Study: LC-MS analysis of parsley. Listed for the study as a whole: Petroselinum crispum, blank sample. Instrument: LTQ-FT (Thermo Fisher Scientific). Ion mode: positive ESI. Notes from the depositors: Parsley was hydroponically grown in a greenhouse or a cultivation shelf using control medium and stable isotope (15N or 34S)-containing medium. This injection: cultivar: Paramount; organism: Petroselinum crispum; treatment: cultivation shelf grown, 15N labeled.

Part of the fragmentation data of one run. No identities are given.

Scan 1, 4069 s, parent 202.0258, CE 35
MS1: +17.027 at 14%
173.9892 100
146.0494 7
118.0245 2

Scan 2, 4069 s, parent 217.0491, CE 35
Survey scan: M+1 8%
202.0857 100
189.0116 23
184.9745 38
172.9951 16
161.1044 6
117.0512 3

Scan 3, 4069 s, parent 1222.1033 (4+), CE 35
1999.2860 2
1885.5125 4
1446.9152 4
1345.4482 9
1203.7849 2
1108.2123 8
1091.0223 12
1090.1926 100
991.1327 2
990.2656 46
979.2141 6
978.1407 17
960.3733 5
924.2316 4
891.0991 2
890.1073 16
879.2120 7
878.1238 26
846.0531 3
778.3702 7
766.0818 3
678.2704 2
668.3026 2
574.8170 2
554.0378 4
513.9174 6

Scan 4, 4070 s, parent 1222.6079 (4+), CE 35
1912.8170 3
1833.3167 4
1647.6129 5
1434.3855 3
1346.1282 11
1332.8444 5
1321.9030 3
1203.6997 3
1166.3878 4
1090.9877 25
1090.1761 100
1087.4408 4
1085.5338 3
1071.7048 3
1060.1670 4
1045.6617 3
990.1683 24
979.1207 4
978.1792 17
894.5948 7
891.2856 4
890.4829 3
889.7334 3
879.1403 13
878.1888 34
866.0146 3
859.5769 3
858.2610 3
804.6630 5
778.2297 9
766.3434 3
747.6766 4
737.1766 5
666.1863 6
655.3270 3
652.4805 4

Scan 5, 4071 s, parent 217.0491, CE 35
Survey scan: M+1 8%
203.0107 100
201.9910 88
190.0927 24
189.0087 21
186.0191 38
185.0003 30
174.0983 16
173.0224 13
162.1072 7
161.0705 6
146.0660 3
145.0319 3
118.0500 2
117.0737 2

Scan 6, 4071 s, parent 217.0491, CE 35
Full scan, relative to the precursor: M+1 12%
201.9960 100
189.0009 22
185.0451 42
173.0221 13
161.0346 7
157.9346 2
117.0601 3

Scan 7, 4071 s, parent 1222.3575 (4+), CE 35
1466.1252 5
1268.0249 4
1262.8256 3
1231.1658 7
1204.7004 5
1177.2023 3
1167.6337 15
1165.9861 2
1158.2704 3
1149.6488 2
1091.0354 12
1090.0481 100
1070.8242 4
1055.1335 2
1047.7880 4
990.8794 16
990.1394 41
979.2773 8
978.0095 12
976.0087 4
970.1097 4
958.3394 2
922.7999 3
890.2510 21
878.9342 5
878.0870 24
869.0702 2
866.1870 7
778.1891 12
774.8447 2
766.0179 8
753.7952 2
749.3237 5
685.0914 2
656.0642 4
598.5824 2

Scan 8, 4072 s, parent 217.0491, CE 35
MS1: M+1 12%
203.0077 82
202.0237 100
190.1279 18
189.0311 22
186.0108 32
184.9663 33
174.0919 15
173.0538 14
162.0707 5
161.0680 7

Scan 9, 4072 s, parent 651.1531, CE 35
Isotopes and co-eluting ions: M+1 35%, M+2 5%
633.3615 3
632.4080 3
618.2296 3
565.1740 5
519.2142 55
475.2133 3
433.1794 7
271.0710 100

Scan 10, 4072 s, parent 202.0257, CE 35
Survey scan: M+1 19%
173.9743 100
146.0842 8
117.9421 3

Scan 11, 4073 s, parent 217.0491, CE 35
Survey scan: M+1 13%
201.9722 100
189.0186 26
184.9786 40
173.0820 17
161.0825 6

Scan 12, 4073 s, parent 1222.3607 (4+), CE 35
1774.7605 3
1740.4636 5
1674.4332 3
1617.8870 3
1523.7372 5
1207.6200 3
1185.7225 3
1175.6138 6
1160.1809 3
1119.2881 4
1091.1272 23
1090.1121 100
1064.0437 5
1046.8870 3
1025.8506 3
991.0087 10
990.1814 72
977.9144 32
919.5487 4
891.3215 5
890.1829 13
879.1952 2
878.2415 20
875.3529 3
852.9127 3
778.5803 4
766.1538 4
654.9956 4
646.0857 2
576.7327 2
551.6675 5
487.5985 3

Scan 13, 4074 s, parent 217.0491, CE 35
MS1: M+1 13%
203.0335 99
201.9666 100
190.0292 23
189.0163 23
185.9969 38
184.9998 35
174.1252 13
173.0634 16
162.0736 9
160.9856 6
159.0438 2
145.0717 2
118.1497 2
115.0884 2

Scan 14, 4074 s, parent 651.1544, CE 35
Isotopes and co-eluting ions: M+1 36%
633.1880 4
565.1604 4
519.2551 61
501.1691 3
475.2830 4
433.1830 4
271.0937 100

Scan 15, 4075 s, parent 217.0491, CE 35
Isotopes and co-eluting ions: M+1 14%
202.0925 100
189.1259 22
185.0426 34
173.0733 13
160.9964 6
114.9505 3

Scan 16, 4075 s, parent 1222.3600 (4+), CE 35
1811.0715 6
1729.7052 4
1567.6389 4
1291.3784 5
1250.3149 4
1193.7913 4
1178.2834 15
1176.4836 6
1175.6123 5
1145.8323 5
1135.4541 5
1091.1052 35
1090.0867 100
1079.4788 4
1062.3042 4
991.2560 26
990.0522 65
979.2343 16
978.1823 37
959.0101 4
958.3573 14
891.3372 6
890.0587 38
882.7561 5
880.0845 4
878.0317 39
868.0825 4
858.2281 4
831.3760 6
778.2150 11
766.0620 8
745.9174 4
718.8541 4
666.2866 7
655.1762 4
645.6789 4

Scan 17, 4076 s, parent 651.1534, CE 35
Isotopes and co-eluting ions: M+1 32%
633.3486 5
632.5484 5
618.2676 5
565.2233 4
519.1285 62
475.2567 3
433.1022 7
271.0580 100

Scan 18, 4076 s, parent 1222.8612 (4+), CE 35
1774.9193 7
1763.3914 4
1726.4735 8
1661.8107 5
1618.3004 4
1575.8776 4
1492.1903 6
1486.6322 5
1486.0189 29
1480.8601 4
1370.8667 20
1347.4557 7
1346.4297 11
1269.2739 5
1176.7211 5
1122.5117 5
1091.2173 23
1090.2021 100
1060.1909 5
1058.4440 4
1045.1329 6
991.3440 12
990.1805 35
989.5787 14
978.1301 4
960.2814 4
912.1229 6
890.1899 24
879.2722 5
878.2095 18
848.7312 8
797.5640 4
761.6031 4
667.0320 6
643.2209 6
566.1097 5

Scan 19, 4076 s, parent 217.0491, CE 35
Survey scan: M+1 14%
202.9798 24
201.9891 100
190.1197 6
189.0210 21
186.0187 8
184.9734 34
174.0056 4
173.0375 16
161.0026 7
117.1002 2

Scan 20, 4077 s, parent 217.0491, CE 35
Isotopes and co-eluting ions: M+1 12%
201.9895 100
189.0905 20
185.0068 36
173.0858 18
161.0587 7
145.0680 2
117.0400 2

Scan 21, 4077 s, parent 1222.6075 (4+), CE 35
1776.2662 4
1774.5393 9
1571.9830 3
1524.6810 3
1523.4551 3
1466.1370 5
1448.7014 6
1330.0428 6
1323.5829 4
1204.8925 5
1182.8665 6
1129.5272 3
1127.8279 4
1091.0869 57
1090.0994 100
1071.2601 9
1044.8369 3
991.2419 6
990.0930 66
978.2560 29
971.2938 4
970.2612 6
903.0214 13
891.3422 6
890.1996 36
879.2908 8
878.0204 14
866.8145 6
778.1070 7
766.1124 4
706.8719 4
667.0667 8
666.1331 5
658.0488 6
655.2804 4
455.1647 5

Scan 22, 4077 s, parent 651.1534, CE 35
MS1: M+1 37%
633.3786 3
632.4980 3
618.2314 2
565.0869 6
519.1569 58
475.1416 2
433.1186 4
403.2565 3
271.1561 100

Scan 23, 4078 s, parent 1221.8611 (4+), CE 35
1823.1652 5
1396.7910 4
1204.2834 3
1203.3916 16
1202.4297 4
1186.0259 3
1149.9750 4
1091.2600 5
1090.1848 89
1070.6630 5
1051.5417 5
1044.5382 6
990.1742 100
979.3176 7
978.1233 33
910.8851 3
890.1729 25
879.4650 9
878.1956 26
778.2565 11
775.6422 2
767.3077 3
766.2563 5
755.1417 5
728.4563 6
680.6417 4
666.2306 5
634.1591 4
582.9117 2
571.2784 4
567.4302 3
545.9895 2
532.9996 8

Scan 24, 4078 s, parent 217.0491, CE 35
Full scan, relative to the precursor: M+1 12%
203.0704 50
202.0068 100
190.0135 14
188.9990 19
186.0514 19
185.0089 35
174.0834 9
173.0319 16
162.1054 3
160.9715 7
117.0190 2

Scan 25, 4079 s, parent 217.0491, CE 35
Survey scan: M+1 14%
202.0778 100
188.9944 26
184.9312 39
173.0072 18
161.0973 5

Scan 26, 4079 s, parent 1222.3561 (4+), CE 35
1091.2528 15
1090.1375 100
1070.5725 3
1045.7612 4
1021.9485 2
991.2642 5
990.2526 43
978.3149 8
974.9084 3
909.8519 2
891.0344 4
890.2627 10
879.1097 5
878.2126 19
867.1819 4
858.4132 2
778.2925 5
765.9124 5
746.1167 3
569.6027 4
566.2785 2

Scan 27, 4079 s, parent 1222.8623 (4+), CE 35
1912.4520 5
1774.1234 9
1706.1969 5
1582.6635 7
1564.7540 6
1549.7372 6
1532.2964 5
1520.7765 7
1486.7694 5
1485.7881 6
1474.8926 8
1470.1021 5
1465.6840 7
1436.8881 4
1395.7014 10
1365.3795 13
1295.0077 11
1203.1891 4
1167.3558 6
1132.4275 5
1131.4362 8
1114.9858 6
1091.1677 24
1090.1335 100
991.2114 9
990.2057 54
978.1471 30
890.2181 6
878.7104 10
878.0370 12
866.1730 10
832.0235 5
796.3041 4
759.2217 7
652.2227 5
651.1309 4

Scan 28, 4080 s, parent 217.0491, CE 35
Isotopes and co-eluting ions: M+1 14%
203.0146 25
202.0221 100
190.0444 6
189.0608 21
186.0004 9
184.9963 36
174.0702 4
173.0109 16
161.0194 7
145.0984 2

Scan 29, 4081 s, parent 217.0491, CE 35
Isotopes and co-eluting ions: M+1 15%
201.9741 100
189.0178 23
184.9749 38
173.0168 18
161.0689 8
158.0764 2
117.1006 3

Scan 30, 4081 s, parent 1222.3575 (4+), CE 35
1428.7628 10
1363.3522 6
1296.4557 3
1205.0140 4
1147.7693 4
1095.8264 4
1091.2178 21
1090.2065 100
1034.7764 2
991.3037 5
990.1527 40
979.7428 4
978.1260 10
958.3273 2
890.2400 7
878.6986 15
877.7466 10
866.4210 10
858.0244 3
777.9412 6
767.0073 2
766.0278 3
678.3539 2
666.5231 3
653.8687 2
575.2188 3
563.5581 3
437.3925 4
421.7433 3

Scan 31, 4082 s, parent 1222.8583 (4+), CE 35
1723.4742 11
1682.5044 6
1626.9443 14
1532.7242 6
1493.0719 7
1491.9340 32
1486.5958 6
1466.2484 8
1442.5543 10
1408.5048 11
1346.6121 11
1297.3087 7
1294.7709 6
1222.8646 9
1204.7097 11
1168.4124 9
1129.4951 14
1091.1134 28
1090.1598 100
1071.2864 7
1046.6204 7
1009.0740 6
991.4072 14
990.1506 73
980.3152 6
978.1233 29
970.3441 6
941.1698 9
890.1846 17
879.1797 12
878.1605 16
861.9833 6
778.2145 9
758.2817 6
747.2361 9
587.6639 6

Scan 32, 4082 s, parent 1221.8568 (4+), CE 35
1772.7172 4
1203.8429 4
1159.7531 4
1133.9099 3
1091.2738 3
1090.1034 100
990.1938 42
979.2627 4
978.0560 8
970.1414 2
955.8917 2
890.1354 8
878.9882 3
878.1139 24
866.0524 9
785.0420 3
778.1337 18
758.3043 4
755.0553 7
746.3204 2
735.7526 2
734.1342 2
473.5656 2
454.1650 3
422.1551 3

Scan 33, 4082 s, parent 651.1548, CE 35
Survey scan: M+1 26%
633.4722 4
618.3091 2
565.0707 6
519.1290 61
475.2242 5
433.0565 6
403.3754 3
313.0569 3
271.1382 100

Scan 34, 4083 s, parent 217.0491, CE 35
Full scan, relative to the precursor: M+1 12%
202.0078 100
189.0964 20
185.0405 34
173.0119 17
160.9863 7
158.0295 2

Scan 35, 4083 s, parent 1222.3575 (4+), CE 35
1809.6241 4
1466.3693 4
1370.9559 3
1370.3513 3
1204.3691 17
1193.4507 2
1175.6519 2
1138.0020 5
1134.2131 4
1115.6774 3
1110.5070 3
1091.0681 18
1090.1567 100
1043.0925 3
991.1613 23
990.1831 28
978.9459 3
978.2010 25
970.0531 3
958.1707 6
897.9293 2
893.0685 2
891.0303 2
890.1134 20
879.1685 6
878.1071 19
866.7472 8
781.6208 3
778.0002 10
765.9808 4
730.3477 3
685.4017 5
663.2458 4
566.0646 4
534.1696 5
434.0787 2

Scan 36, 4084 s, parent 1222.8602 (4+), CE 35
1959.8157 2
1774.4176 5
1733.0948 2
1574.7574 4
1492.5184 9
1491.6724 18
1476.3073 5
1467.5125 3
1437.0031 3
1370.9536 2
1321.1609 3
1297.7134 5
1275.2744 14
1265.2078 3
1158.2922 3
1128.8721 4
1091.4697 7
1090.1697 100
1082.6858 4
1070.0662 4
1068.5688 3
1063.6001 3
1046.3945 6
1045.6565 9
991.2722 6
990.2274 24
979.3727 5
978.0150 21
910.6458 3
890.2056 12
878.0502 9
858.2197 9
675.0054 3
652.6222 3
573.4800 3
554.0090 4

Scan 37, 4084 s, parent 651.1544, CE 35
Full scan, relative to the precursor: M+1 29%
633.3582 3
632.3055 3
565.1260 5
519.1387 61
475.2784 3
433.1758 6
271.0640 100

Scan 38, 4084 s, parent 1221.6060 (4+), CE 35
1239.1418 2
1203.7205 9
1178.2552 4
1177.6416 5
1162.6384 3
1090.1335 100
1070.0925 3
999.1394 3
990.1593 43
979.1814 4
978.1879 22
971.2446 6
970.0326 3
946.6946 3
890.1969 23
878.0222 17
866.3226 4
858.1135 8
817.1405 4
798.2709 3
794.2932 3
778.1978 12
767.1320 2
766.0956 10
609.5875 4
575.4053 2
560.9208 6
554.1151 2
473.5597 3
472.5527 2
446.0224 3

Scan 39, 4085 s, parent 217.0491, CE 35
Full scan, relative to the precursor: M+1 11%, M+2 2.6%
202.0295 100
189.0701 22
185.0602 36
172.9977 15
161.0891 7

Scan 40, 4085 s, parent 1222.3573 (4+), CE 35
1485.4193 11
1465.5781 9
1297.8245 6
1265.7289 6
1203.4443 19
1162.1357 3
1091.1508 22
1090.0942 100
1046.5322 3
1018.1188 10
1007.7227 2
991.2051 13
990.1238 49
979.1542 5
978.0665 15
969.9745 3
959.6909 3
938.1456 3
891.4498 3
890.3091 20
879.2654 14
878.2534 27
867.0040 7
778.9418 3
767.1926 4
765.9849 4
750.4032 4
746.9478 10
746.1623 3
666.2322 6
665.4226 5
611.4686 4
604.4290 9
567.2606 4
555.0031 2
551.2261 2
